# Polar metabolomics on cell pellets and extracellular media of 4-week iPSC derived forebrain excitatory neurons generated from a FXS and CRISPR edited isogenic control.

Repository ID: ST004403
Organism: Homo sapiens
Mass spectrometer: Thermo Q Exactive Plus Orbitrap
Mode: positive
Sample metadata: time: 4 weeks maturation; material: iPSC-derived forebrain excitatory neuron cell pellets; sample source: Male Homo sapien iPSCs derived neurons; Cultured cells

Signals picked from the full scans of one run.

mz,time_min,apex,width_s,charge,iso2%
168.123,10.40,4.9e4,45,-,-
108.056,10.40,4.1e4,54,-,-
241.180,10.40,3.8e4,23,-,-
104.037,10.40,3.5e4,17,-,-
254.175,10.40,3.5e4,17,-,-
183.975,10.42,2.0e5,48,-,-
175.144,10.42,1.5e5,19,-,-
340.081,10.42,1.1e5,12,-,-
382.866,10.42,7.8e4,45,-,-
205.004,10.42,6.2e4,54,-,-
106.053,10.42,6.0e4,16,-,-
297.917,10.42,5.6e4,29,-,-
204.008,10.42,4.9e4,41,-,-
290.269,10.42,4.9e4,141,-,-
186.912,10.42,4.7e4,19,-,-
144.077,10.42,4.2e4,19,-,-
185.184,10.42,4.1e4,12,-,-
362.062,10.42,4.0e4,7,-,-
101.035,10.42,3.8e4,16,-,-
261.952,10.42,3.7e4,12,-,-
645.132,10.45,1.1e5,10,-,-
398.265,10.45,4.5e4,12,-,-
240.925,10.47,6.7e4,62,-,-
278.881,10.47,6.5e4,45,-,-
238.038,10.47,6.1e4,12,-,-
192.138,10.47,4.5e4,28,-,-
440.825,10.47,4.2e4,16,-,-
127.123,10.47,4.0e4,13,-,-
354.036,10.47,3.5e4,17,-,-
170.081,10.47,3.4e4,12,-,-
220.926,10.49,1.9e5,31,-,-
303.921,10.49,7.7e4,32,-,-
212.128,10.49,4.0e4,9,-,-
150.103,10.49,3.8e4,19,-,-
120.973,10.49,3.8e4,12,-,-
76.040,10.49,3.6e4,20,-,-
178.098,10.52,5.6e4,16,-,-
136.112,10.52,4.8e4,74,-,-
180.139,10.52,4.4e4,26,-,-
228.123,10.52,4.1e4,15,-,-
173.092,10.54,4.8e4,32,-,-
223.154,10.54,4.5e4,80,-,-
242.907,10.54,4.3e4,25,-,-
206.152,10.57,7.9e4,19,-,-
268.104,10.57,3.9e4,15,-,-
137.984,10.57,3.4e4,10,-,-
212.165,10.57,3.2e4,15,-,-
248.077,10.59,9.0e4,12,-,-
710.078,10.59,7.5e4,20,-,-
156.084,10.59,5.5e4,38,-,-
185.165,10.59,3.1e4,17,-,-
74.099,10.62,5.7e4,10,-,-
309.227,10.62,5.2e4,32,-,-
81.071,10.62,5.1e4,65,-,-
168.069,10.62,4.9e4,33,-,-
167.107,10.62,4.3e4,33,-,-
204.148,10.62,4.2e4,10,-,-
194.154,10.62,3.5e4,15,-,-
277.103,10.64,1.1e5,12,-,-
710.221,10.64,4.9e4,12,-,-
173.165,10.64,4.9e4,41,-,-
188.092,10.64,4.4e4,36,-,-
111.069,10.64,3.8e4,7,-,-
389.345,10.64,3.3e4,13,-,-
188.176,10.66,2.7e5,54,-,-
657.124,10.66,2.2e5,16,1,-
651.115,10.66,1.7e5,12,-,-
679.106,10.66,7.6e4,20,-,-
106.053,10.66,7.6e4,17,-,-
828.089,10.66,7.3e4,12,-,-
377.186,10.66,6.3e4,16,-,-
201.160,10.66,6.2e4,111,-,-
147.113,10.66,4.6e4,32,-,-
107.071,10.66,4.1e4,36,-,-
75.094,10.66,4.0e4,23,-,-
733.107,10.69,1.3e5,13,-,-
70.571,10.69,6.9e4,13,-,-
262.051,10.69,6.6e4,13,-,-
232.118,10.69,3.9e4,49,-,-
669.079,10.71,3.7e5,15,1,51
755.091,10.71,8.4e4,13,-,-
711.127,10.71,8.3e4,10,-,-
308.082,10.71,6.9e4,7,-,-
211.108,10.71,4.3e4,36,-,-
340.268,10.71,4.1e4,23,-,-
249.072,10.74,3.3e5,12,-,-
263.087,10.74,2.0e5,12,-,-
484.117,10.74,1.1e5,12,-,-
271.054,10.74,1.0e5,13,-,-
245.077,10.74,8.7e4,13,-,-
691.061,10.74,6.3e4,12,-,-
309.166,10.74,5.6e4,17,-,-
657.150,10.74,4.9e4,7,-,-
108.056,10.74,4.6e4,12,-,-
153.091,10.74,4.1e4,12,-,-
143.118,10.74,3.7e4,29,-,-
398.233,10.74,3.5e4,9,-,-
246.134,10.74,3.1e4,9,-,-
117.139,10.74,2.9e4,7,-,-
142.939,10.76,8.7e4,17,-,-
